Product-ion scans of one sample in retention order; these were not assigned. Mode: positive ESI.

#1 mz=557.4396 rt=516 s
BIG PEAKS, > 25 %: 557.4368. MID-SIZE PEAKS, 5–25 %: 479.2524 283.2760 226.0819 108.0890 158.0785 219.1692 227.0358. SMALL PEAKS, ≤ 5 %: 207.1027 217.0022 198.8622 555.4313 224.0368 216.9212 119.0847 184.8840 554.5654 261.0691 185.9650 242.8457 460.2943 511.0634 198.9894 164.1013.

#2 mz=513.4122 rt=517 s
BIG PEAKS, > 25 %: 513.4123. MID-SIZE PEAKS, 5–25 %: 511.3872 173.0724 160.0743 269.0645 336.7975 263.0221 379.2935 511.1877 284.2911. SMALL PEAKS, ≤ 5 %: 416.2690 299.1096 318.2173 239.1013 511.7831.

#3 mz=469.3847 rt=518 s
BIG PEAKS, > 25 %: 469.3861. MID-SIZE PEAKS, 5–25 %: 152.1072 386.8166 466.5040 184.8901. SMALL PEAKS, ≤ 5 %: 466.5392 229.0036 457.7045 409.3043 422.3820 371.0591 431.2839 466.4503 433.3244.

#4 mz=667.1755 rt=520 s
BIG PEAKS, > 25 %: 359.0265 341.0168 360.0289 355.0685 429.0887 225.0438 239.0913 281.0530. MID-SIZE PEAKS, 5–25 %: 299.0583 342.0142 430.0940 149.0415 356.0671 400.9872 221.0820 285.0109 418.9945 150.0444 266.9978 622.0212 343.0130 207.0279 147.0677 357.0663 344.0120 226.0401 227.0374 431.0554.

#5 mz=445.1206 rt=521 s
BIG PEAKS, > 25 %: 341.0191 359.0314 324.9863 167.0556 149.0481. MID-SIZE PEAKS, 5–25 %: 342.0173 207.0295 343.0144 147.0675 225.0433 361.0224 285.0064 168.0526 300.0631 360.0308 344.9772 281.0541 390.3227 221.0818 165.1603 210.0147 342.0637 265.1817 321.8288 284.0340 324.9425 266.9967 313.2951.

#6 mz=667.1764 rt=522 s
BIG PEAKS, > 25 %: 359.0266 341.0195 267.0010 149.0462 342.0207 355.0648 285.0075 360.0317 225.0402 356.0662 239.0947 299.0620 167.0495 281.0478 429.0898. MID-SIZE PEAKS, 5–25 %: 324.9855 147.0609 622.0277 430.0896 361.0302 418.9937 207.0348 221.0794 343.0158 344.0074 300.0615 400.9811 285.0698.

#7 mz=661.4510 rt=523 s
BIG PEAKS, > 25 %: 661.4563. MID-SIZE PEAKS, 5–25 %: 313.2845 260.0606 558.0179 130.1050 347.2692 171.0118 579.0208 603.3308 658.6265 423.1918 165.1640 245.0747 281.2849 135.0795 641.2303 554.7130 348.2775 642.4610 403.2435 495.3200 563.4957 229.1389 409.2393 607.3659 374.0559. SMALL PEAKS, ≤ 5 %: 408.7833 441.2763.

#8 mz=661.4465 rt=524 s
BIG PEAKS, > 25 %: 661.4518. MID-SIZE PEAKS, 5–25 %: 551.3234 157.1226 173.0199 140.1178 551.2313 563.5126 599.4373 99.0808 137.1321 523.4591 547.3428 234.1792 327.3020 345.1524 492.4032. SMALL PEAKS, ≤ 5 %: 483.4124 659.4193 515.1579 313.2779 356.9318 559.3194 173.0812 307.8535 284.8254 359.0282 659.5234 564.5035.

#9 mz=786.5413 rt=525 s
BIG PEAKS, > 25 %: 184.0731 786.5374. MID-SIZE PEAKS, 5–25 %: 185.0739 784.5778 186.1242 115.0733. SMALL PEAKS, ≤ 5 %: 244.1632 599.4982 784.1331 782.5693 190.9096 101.1162 175.1324 622.3563 782.1566 549.1919 283.0531 186.0783 208.0072 117.0654 632.9086 784.4879 603.5297 728.2581 300.9229 301.9437 335.0981 747.6131.

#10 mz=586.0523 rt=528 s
BIG PEAKS, > 25 %: 558.0143 586.0455 475.9978. MID-SIZE PEAKS, 5–25 %: 456.0159 349.9678 559.0301 230.9959 489.4785 309.9425 286.9453 460.9528 121.0984 177.0891 434.9844 285.9499 582.8676 582.3817 290.9236 115.0729 228.9165 494.0258 271.9695 417.1808 250.2150 200.1187 538.0213 131.0466 203.1765.

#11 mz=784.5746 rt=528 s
BIG PEAKS, > 25 %: 184.0741. MID-SIZE PEAKS, 5–25 %: 207.9952 576.5096. SMALL PEAKS, ≤ 5 %: 185.0802 617.4645 377.3165 283.8183 217.1839 125.0005 140.0688 148.9261 185.0520 365.1405 417.2993 594.1187 132.8412 681.5604 347.0930 117.0935 679.4381 775.3723 375.1231 191.1461 699.5556 284.8090 501.2207 683.5123 308.2614.

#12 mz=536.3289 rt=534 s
BIG PEAKS, > 25 %: 253.0422 309.1081 365.1686. MID-SIZE PEAKS, 5–25 %: 366.1707 254.0462 282.2784 310.1138 499.2795 421.2269 147.1213 336.8015 422.2347. SMALL PEAKS, ≤ 5 %: 271.0507 383.1704 365.1064 137.0967 106.0694 534.5081 318.7915 174.8764 378.2106 296.0645 289.8011 384.1862 437.3653 453.7825 395.7939 311.1045.

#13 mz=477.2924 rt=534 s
BIG PEAKS, > 25 %: 253.0415 309.1045. MID-SIZE PEAKS, 5–25 %: 365.1695 310.1051 254.0535 137.0128 366.1749 137.9978 147.1168 173.0147 155.0665 315.1533 195.0226 153.0057 171.0150 113.1165 271.0664 297.0128 231.1520 367.1665. SMALL PEAKS, ≤ 5 %: 122.0149 121.0126 179.0895 191.1753 327.1301 383.1891 204.0890 310.0755.

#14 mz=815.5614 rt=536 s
BIG PEAKS, > 25 %: 815.5551. MID-SIZE PEAKS, 5–25 %: 812.5574 159.1372 256.9940 228.0379 184.0775 563.4111 173.1099 536.1917 280.9570 566.7217 575.4977 799.3654 606.4963 340.3597 650.4551 811.4363 317.2350 387.2511 422.3102 781.5706 463.0254 162.9041 735.4775 757.3547 453.1937 737.0285 552.5352.

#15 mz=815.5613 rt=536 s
BIG PEAKS, > 25 %: 815.5657. MID-SIZE PEAKS, 5–25 %: 189.1613 306.1601 117.0893 207.9947 301.2577 343.0248 175.1339 300.2832 184.0777 197.1671 812.5955 430.0811 226.0384 351.1330. SMALL PEAKS, ≤ 5 %: 291.1836 760.5969 107.0846 511.4369 577.5223 722.5216 505.3476 173.0992 370.0575 794.5249 367.1628 652.5830 167.9921.

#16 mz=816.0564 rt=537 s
BIG PEAKS, > 25 %: 816.0640 184.0736. MID-SIZE PEAKS, 5–25 %: 167.0649 618.4544 125.0855 192.9874 360.0445 392.4186 277.1821 203.1307 430.2821 119.0464 739.3543 299.0662 531.4011 675.0212 781.3679 623.2681 783.5230 548.1708 495.3730 733.0021 575.4971 190.8940 783.3987 356.0705 603.5538 701.5300.

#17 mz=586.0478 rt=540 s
BIG PEAKS, > 25 %: 558.0112 586.0416. MID-SIZE PEAKS, 5–25 %: 475.2110 455.9866 475.1825 339.1733 475.9944 531.2456 559.0251 583.4426 123.0821 331.0119 533.2818 207.9836 558.1716 457.0119 373.9692 413.9752 583.8990 173.0155 183.9775 332.9217 254.9306 450.1860 476.9954 433.9770 414.9645 427.3084.

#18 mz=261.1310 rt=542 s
BIG PEAKS, > 25 %: 261.1286. MID-SIZE PEAKS, 5–25 %: 162.1287 175.0843 135.1060 217.1514 214.0856.

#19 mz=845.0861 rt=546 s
BIG PEAKS, > 25 %: 843.5861 175.9622 186.1319 135.1147 549.5062 579.4413 843.5156 273.1878 843.1420 301.1110 657.9848 749.3411 676.5797 606.3675 721.4270 842.6365 389.2860 447.2948 173.0764 825.5148 842.6952 427.1151 575.4743 206.1426 601.4051 601.5198 553.3504 463.2211.

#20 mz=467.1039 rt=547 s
BIG PEAKS, > 25 %: 467.1049. MID-SIZE PEAKS, 5–25 %: 465.2276 161.0981 455.3479 261.1810 282.0472 268.9778 296.0431 423.2147 225.0425 345.0082.

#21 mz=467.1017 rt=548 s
BIG PEAKS, > 25 %: 467.1049. SMALL PEAKS, ≤ 5 %: 207.0218 329.1618 361.0350 300.0616 343.0081 465.2784 207.1049 230.2467 465.4301 223.0640 399.0471 277.1588 334.8065 465.2322 225.0442 184.1683 344.0175 372.2959 202.0131 211.0122 359.0317 287.1634 413.7924 420.3544 421.8382 431.0829 277.8496.

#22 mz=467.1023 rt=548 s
BIG PEAKS, > 25 %: 467.1027. MID-SIZE PEAKS, 5–25 %: 148.0654. SMALL PEAKS, ≤ 5 %: 147.0654 149.0604 329.1544 123.1592 226.0368 150.0236 200.1273 283.2456 217.0562 325.9620 464.3959 300.1472 225.0399 301.8168 329.2704.

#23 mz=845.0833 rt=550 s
BIG PEAKS, > 25 %: 244.1672 511.1680 185.1558 640.1103 186.1240 407.3141 242.8765 313.1936 753.0050 365.1262 603.4734 681.2956 840.5967 842.1549 511.1031 390.2611 475.1332 843.1586 511.7091 679.4051 680.5062 843.3923 719.4486 843.5148 647.5155 291.2198 247.0099 337.1914.

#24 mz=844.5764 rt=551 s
BIG PEAKS, > 25 %: 844.5760. MID-SIZE PEAKS, 5–25 %: 111.1210 266.2430 321.2473 95.0493 156.9483 841.1567 117.0904 359.1522 335.2299 348.3046 587.3016 335.0769 783.2250 842.1929 679.4593 203.0830 456.0341 551.3754 743.5850 175.1409 719.5056 779.0012 329.1931 527.4144 447.2978 621.0249 630.9196.

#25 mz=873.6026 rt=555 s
BIG PEAKS, > 25 %: 873.5956. MID-SIZE PEAKS, 5–25 %: 175.1294 184.0741 671.3512 138.0705 313.2021 120.9653 616.5775 123.1175 334.0515 532.2952 505.3358 738.6577 550.4830 842.6049 173.0626 225.0423 703.9887 563.3688 634.3149 705.4034 771.7007 852.6314 709.4758 591.4549 635.4586 836.6121 871.5472.

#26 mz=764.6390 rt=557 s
BIG PEAKS, > 25 %: 764.6376 502.4194 498.3735. MID-SIZE PEAKS, 5–25 %: 503.4443 283.0517 220.2168 309.2163 577.4963 279.2644 536.9738 565.4159 121.0967 342.7640 264.9182 309.0513 501.3964 407.2597 475.3856 176.0356 401.2398 236.1624 492.1065 595.4542 302.0597 500.3755 241.2020 601.4816 305.1729.

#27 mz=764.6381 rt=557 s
BIG PEAKS, > 25 %: 764.6273 577.5263 484.3934. MID-SIZE PEAKS, 5–25 %: 498.3875 385.7826 759.3632 225.0332 480.3767 337.1120 222.1899 245.0562 502.3981 163.0714 675.4424 503.4225 707.1597 760.8618 405.0804 424.2029 539.2582 749.6926 563.3569 409.2678 761.6361 171.0319 367.1005 279.1329 355.1241.

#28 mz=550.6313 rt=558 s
BIG PEAKS, > 25 %: 550.6241. MID-SIZE PEAKS, 5–25 %: 103.0645 309.9553 278.2469 439.3531 282.2860 495.0014 296.2304 494.0014 503.2009 272.9370 208.9898 548.0471 385.2007 355.0758 197.1994 475.9970 479.6855. SMALL PEAKS, ≤ 5 %: 547.7461 502.4931.

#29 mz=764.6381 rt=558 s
BIG PEAKS, > 25 %: 764.6359 498.3765. MID-SIZE PEAKS, 5–25 %: 500.3962 502.4155 246.1118 210.1472 195.0026 480.0160 535.4950 503.4420 576.5176 142.0964 504.4223 237.1482 198.9745 184.0727 320.1864 324.1602 528.0436 725.4204 405.3435 436.1358 517.3496 577.4905 575.4875 762.5150 602.2693 417.9910.

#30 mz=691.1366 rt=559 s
BIG PEAKS, > 25 %: 691.1345. MID-SIZE PEAKS, 5–25 %: 357.0739 155.0063 575.5040 136.0811 689.5476 191.1667 355.0743 135.1166 345.0242 208.0360 373.1135 190.8999 300.0847 688.3666 176.9921 578.5256 300.0558 644.4378 549.4966 688.5630 349.1344. SMALL PEAKS, ≤ 5 %: 671.6653 688.4554 576.4686 650.7459 177.0952.

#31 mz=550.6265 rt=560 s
BIG PEAKS, > 25 %: 550.6303. MID-SIZE PEAKS, 5–25 %: 249.0518 312.2822 212.0458 336.9350 501.2830 95.0873 298.3549 547.5118 548.0629 153.0223 547.4682. SMALL PEAKS, ≤ 5 %: 107.9681 178.1597 305.1418 381.8020 475.9790 260.0606 298.2446 464.2046 503.0367 215.9072 547.1284.

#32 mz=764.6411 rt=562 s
BIG PEAKS, > 25 %: 764.6394 502.4042. MID-SIZE PEAKS, 5–25 %: 157.1215 503.4036 498.3795 480.3653 217.1490 115.9664 236.1452 151.1266 577.4983 483.3976 500.4060 313.2097 484.3867 597.2120 164.0078 720.9149 605.9848 589.4405 613.4694 762.6257 622.0493 499.3821 707.5277 762.4916 241.1886 597.4964.

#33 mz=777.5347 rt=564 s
BIG PEAKS, > 25 %: 777.5305 628.4107 295.1901 533.4141 372.0696 317.2229 153.0902 297.0955. MID-SIZE PEAKS, 5–25 %: 209.0275 356.0631 530.8967 539.4145 612.3273 545.8967 617.5173 311.1547 373.1024 422.4655 614.3787 761.4944 355.0736 594.2523 667.6409 356.1549 371.1052 651.0202 775.5590 622.0847.

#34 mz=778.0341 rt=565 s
BIG PEAKS, > 25 %: 778.0276 123.1237. MID-SIZE PEAKS, 5–25 %: 371.1006 513.3895 283.1238 202.0941 740.3922 506.2613 355.0683 439.0693 467.3566 566.9179 385.2057 514.1528 329.2637 223.0602 494.4052 511.1486 712.0111 351.2637 728.5587 184.1011 575.5206 686.5872 297.0803 742.3469 233.1402 447.7681.

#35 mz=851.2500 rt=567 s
BIG PEAKS, > 25 %: 355.0652 167.0547 359.0322 429.0878 299.0626 601.5114 356.0723. MID-SIZE PEAKS, 5–25 %: 159.1225 225.0866 371.1069 527.7593 341.0177 372.1048 285.0141 684.0015 447.1157 151.0425 239.0966 849.6801 267.0112 370.0020 467.1121 553.8884 285.1136 179.1058 358.0675 373.0872 663.5951.

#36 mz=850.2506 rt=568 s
BIG PEAKS, > 25 %: 355.0722 356.0699 299.0619 223.0644 371.0977. MID-SIZE PEAKS, 5–25 %: 149.0450 359.0315 357.0697 341.0258 267.0009 429.0937 285.0105 167.0565 281.0502 225.0413 446.1193 360.0268 374.0966 282.0486 297.0836 239.0935 300.0672 224.0660 372.1033 431.0936 430.0804 207.0324 778.5345.

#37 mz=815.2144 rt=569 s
BIG PEAKS, > 25 %: 355.0692 299.0612 239.0961 221.0846 281.0522 356.0695 359.0319 285.0108. MID-SIZE PEAKS, 5–25 %: 225.0438 149.0462 415.0349 266.9984 357.0704 300.0637 341.0170 416.0337 167.0554 429.0854 342.0166 240.0957 344.9804 283.0531 147.0632 286.0118 417.0398 301.0624 418.9985 326.9653.

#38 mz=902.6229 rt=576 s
BIG PEAKS, > 25 %: 902.6182. MID-SIZE PEAKS, 5–25 %: 158.1314 603.4132 233.1662 224.1653 469.3735 407.3017 898.7363 863.3833 522.3644 566.1965 190.8962 899.6646 336.1114 563.4474 845.7885 737.4981 606.2396 844.9742 819.3716 440.1599 531.3575 729.1768 175.1327 600.5212 306.0108 728.0357 607.4027.

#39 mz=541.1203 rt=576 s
BIG PEAKS, > 25 %: 541.1226. MID-SIZE PEAKS, 5–25 %: 283.0431 301.0560 281.0444 217.1906 209.1075. SMALL PEAKS, ≤ 5 %: 147.0849 299.0616 284.0422 168.0585 327.9707 393.0879 145.1001 348.9883 499.2863 223.0525 300.0614 207.0248 345.9720 328.9542 371.1489 362.0207 190.9019 209.0682 226.0489 282.0479 227.0368 416.0320.

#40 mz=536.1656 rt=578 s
BIG PEAKS, > 25 %: 299.0614 281.0520 415.0347 149.0454. MID-SIZE PEAKS, 5–25 %: 147.0650 167.0555 300.0638 326.9651 282.0535 301.0612 344.9754 416.0380 223.0640 341.0181 283.0447 239.0956 225.0443 221.0838 417.0370 359.0248 503.1150 207.0289. SMALL PEAKS, ≤ 5 %: 282.2791 150.0450 318.7940 327.9687 345.9773 342.0227.

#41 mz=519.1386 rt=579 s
BIG PEAKS, > 25 %: 299.0641 281.0522 326.9697 167.0520 282.0537. MID-SIZE PEAKS, 5–25 %: 300.0517 345.9774 344.9749 203.0308 149.0516 301.0633 283.0325 346.9713 415.0248 415.0460 185.0317 223.1102 355.1146 329.0040 327.9624 298.2510 221.0982 342.0279 295.9745 149.0775 239.1039 268.9949 223.0633.

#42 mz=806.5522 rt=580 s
BIG PEAKS, > 25 %: 806.5578. MID-SIZE PEAKS, 5–25 %: 469.3794 357.2651 802.9376 133.9674 733.9311 803.5953 659.6291 477.3455 338.1032 747.9803 395.3429 722.3494 150.1329 531.5029 603.4104 301.1620 541.3232 401.9932 423.3422 476.3362 439.3055 748.5013 696.0041 749.6861 767.0196 804.5209 511.2010.

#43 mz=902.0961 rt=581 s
BIG PEAKS, > 25 %: 902.0870 563.4603 899.6130 190.0496 737.4671 853.3207 276.1897 813.4763 487.3746 693.4209 203.1264 117.0651 535.8512. MID-SIZE PEAKS, 5–25 %: 697.9982 590.2686 795.0696 393.3248 733.0714 885.1096 487.3289 561.4474 579.5110 898.5109 224.0096 839.3448 381.0513 426.0730 625.2420.

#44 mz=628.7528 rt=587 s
BIG PEAKS, > 25 %: 628.7562. MID-SIZE PEAKS, 5–25 %: 625.0309 287.0043 167.0566 233.1707 117.0893 568.8576 373.1145 291.0886 379.8726 597.0799 515.3400 341.0094 459.0130 220.1393 240.2043 288.1700 474.3234 343.0231 371.0593 625.3408 604.8671 461.1529 315.1981 481.2745. SMALL PEAKS, ≤ 5 %: 456.9640 609.3989 540.9805.

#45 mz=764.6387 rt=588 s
BIG PEAKS, > 25 %: 764.6405 502.4010 498.3863 373.1018 266.9967 225.0440 236.1557 343.0223 299.0748 355.0660 452.4619 169.1580 356.0660 210.0128 432.0851 282.1014 117.0873 344.9739 281.0565 358.0718 503.4086 184.9690 500.3925 301.0172 719.4653 223.0633 533.3201 300.0375.

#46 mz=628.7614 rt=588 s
BIG PEAKS, > 25 %: 628.7538. MID-SIZE PEAKS, 5–25 %: 564.0370 305.1187 530.3383 151.9795 123.0562 322.0574 124.0836 622.0173 330.1882 231.0943 291.2188 482.8612 199.0818 199.9924 206.1044 460.0090 266.9901 303.1998 625.0233 430.1120 283.0320 516.8480 190.8971 555.4052 626.5765 564.4295 587.4499.

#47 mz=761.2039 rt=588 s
BIG PEAKS, > 25 %: 355.0667 299.0634 223.0634 281.0536 357.0742 224.0641 225.0422 266.9939 286.0156 207.0320. MID-SIZE PEAKS, 5–25 %: 149.0976 356.0617 341.0096 430.0965 300.0654 298.9037 299.0294 417.7333 236.1499 545.3365 579.5417 219.9389 225.0738 285.0108 338.1670 291.1164 415.0662 301.0591.

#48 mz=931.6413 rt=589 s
BIG PEAKS, > 25 %: 931.6366. MID-SIZE PEAKS, 5–25 %: 929.2375 200.1300 232.1625 877.7294 229.1472 265.0965 305.1295 429.1029 515.3138 261.1745 817.5609 876.7183 462.2495 175.1383 506.2617 597.2155 747.5961 921.5987 929.6744 331.2367 929.1746 925.1373 854.5784 273.1668 160.1420 870.0005 487.3297.

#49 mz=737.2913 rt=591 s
BIG PEAKS, > 25 %: 569.3809 570.3754. MID-SIZE PEAKS, 5–25 %: 457.2669 113.1315 236.1561 735.4800 345.1216 735.4441 592.2562 647.7562 571.3839 546.9920 483.3680 466.2629 633.9993 221.0821 311.1456 433.2292 586.4786 255.2154 492.3294. SMALL PEAKS, ≤ 5 %: 363.1732 474.3768 436.0611 577.5062 599.5063 694.9729 734.5304.

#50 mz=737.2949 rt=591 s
BIG PEAKS, > 25 %: 569.3832 570.3818. MID-SIZE PEAKS, 5–25 %: 599.5042 457.2533 735.4747 733.2584 175.0019 735.4418 253.1471 341.1466 305.0700 458.2572 339.1578 735.5295 577.5285 692.4095 259.2113 239.0897 479.0732 346.1364 474.3683 671.0056 721.3230 450.3250 263.2432 459.0500 735.0161 475.0391.

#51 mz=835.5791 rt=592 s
BIG PEAKS, > 25 %: 835.5759 265.1167 250.0563 766.0128 687.4165. MID-SIZE PEAKS, 5–25 %: 173.0174 706.5472 831.0635 609.4420 756.3215 675.5079 384.8207 288.1569 464.3715 645.0504 465.2869 710.5167 795.5207 337.1738 832.6417 832.3602 539.8284 669.5154 550.4927 737.1111 814.1071 270.7265 283.8322.

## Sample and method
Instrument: maXis
Method: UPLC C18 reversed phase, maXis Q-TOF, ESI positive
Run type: blank
Dataset: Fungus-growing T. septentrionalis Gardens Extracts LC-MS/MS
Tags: Trachymyrmex septentrionalis
MassIVE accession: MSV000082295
